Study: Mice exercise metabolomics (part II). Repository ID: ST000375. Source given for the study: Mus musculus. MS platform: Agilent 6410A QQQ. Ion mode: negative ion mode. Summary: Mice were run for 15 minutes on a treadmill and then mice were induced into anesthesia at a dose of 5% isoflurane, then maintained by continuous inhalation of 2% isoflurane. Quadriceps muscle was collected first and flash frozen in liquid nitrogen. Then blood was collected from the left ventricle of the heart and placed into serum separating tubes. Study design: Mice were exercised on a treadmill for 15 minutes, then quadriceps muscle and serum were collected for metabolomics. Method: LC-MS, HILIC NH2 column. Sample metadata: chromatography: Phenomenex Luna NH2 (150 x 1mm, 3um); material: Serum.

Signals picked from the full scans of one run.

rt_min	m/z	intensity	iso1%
16.97	233.930	3.5e3	-
16.99	310.908	2.3e3	-
17.04	312.910	2.7e3	-
17.06	162.842	2.4e3	-
17.07	207.072	4.2e3	-
17.11	255.236	3.8e3	19
17.11	197.811	3.6e3	-
17.12	209.936	2.4e3	-
17.16	175.046	7.4e3	14
17.39	292.894	2.6e3	-
17.41	247.043	3.7e3	-
17.44	210.934	8.4e3	-
17.52	210.936	8.0e3	-
17.52	209.940	2.3e3	-
17.57	232.927	2.2e4	-
17.57	195.816	2.5e3	-
17.62	134.898	4.6e3	-
17.66	194.910	6.8e3	-
17.66	272.887	4.3e3	-
17.67	195.813	2.6e3	-
17.74	287.915	2.8e3	-
17.81	248.975	2.7e3	-
17.84	207.072	4.5e3	-
17.86	232.927	2.3e4	-
17.87	286.915	1.6e4	-
17.91	234.926	3.7e3	-
17.92	210.935	8.6e3	-
17.99	347.041	4.1e3	-
18.02	247.044	3.9e3	-
18.09	208.938	1.9e4	-
18.16	197.811	3.1e3	-
18.19	234.925	3.8e3	-
18.19	364.892	3.4e3	-
18.22	136.941	2.3e3	-
18.29	210.935	8.5e3	-
18.36	233.927	4.1e3	-
18.37	310.904	2.5e3	-
18.42	208.938	1.9e4	-
18.44	232.928	2.4e4	-
18.44	210.935	8.6e3	-
18.51	288.913	7.7e3	-
18.51	287.914	2.5e3	-
18.51	195.813	2.5e3	-
18.52	487.285	2.4e3	-
18.54	232.926	2.3e4	-
18.54	209.936	2.3e3	-
18.56	247.045	3.7e3	20
18.59	258.925	4.3e3	-
18.61	175.047	7.4e3	-
18.66	372.973	7.8e3	22
18.66	294.995	5.8e3	19
18.66	378.993	3.0e3	-
18.66	371.977	2.2e3	-
18.67	191.022	2.4e4	8
18.67	197.041	7.9e3	-
18.67	301.014	2.3e3	-
18.74	197.808	2.6e3	-
18.77	175.046	7.4e3	-
18.81	312.909	3.2e3	-
18.84	255.236	3.8e3	-
18.86	232.929	2.4e4	-
18.86	197.813	2.6e3	-
18.94	247.043	3.1e3	-
18.99	336.901	4.3e3	-
18.99	136.939	2.2e3	-
19.02	286.913	1.4e4	19
19.02	172.961	1.3e4	13
19.04	210.937	8.2e3	-
19.06	172.963	1.3e4	-
19.06	310.907	2.3e3	-
19.07	233.929	3.9e3	-
19.09	336.903	4.7e3	-
19.11	312.911	3.6e3	-
19.16	232.930	2.3e4	-
19.19	247.046	3.3e3	-
19.22	136.939	2.6e3	-
19.24	172.961	1.3e4	-
19.26	336.900	4.6e3	-
19.26	197.810	2.6e3	-
19.26	310.903	2.4e3	-
19.29	208.938	1.8e4	-
19.31	154.950	6.9e3	-
19.32	247.044	3.4e3	16
19.39	258.930	4.8e3	-
19.39	364.897	3.1e3	-
19.41	208.942	1.8e4	-
19.41	288.917	6.5e3	-
19.41	154.955	6.3e3	-
19.41	255.242	3.1e3	-
19.41	197.815	2.3e3	-
19.46	336.906	4.8e3	-
19.46	292.899	2.6e3	-
19.47	209.938	2.2e3	-
19.52	286.915	1.5e4	-
19.54	232.928	2.4e4	-
19.59	208.938	1.8e4	-
19.59	234.927	3.4e3	-
19.62	258.924	5.1e3	-
19.64	247.046	3.1e3	-
19.64	396.868	2.3e3	-
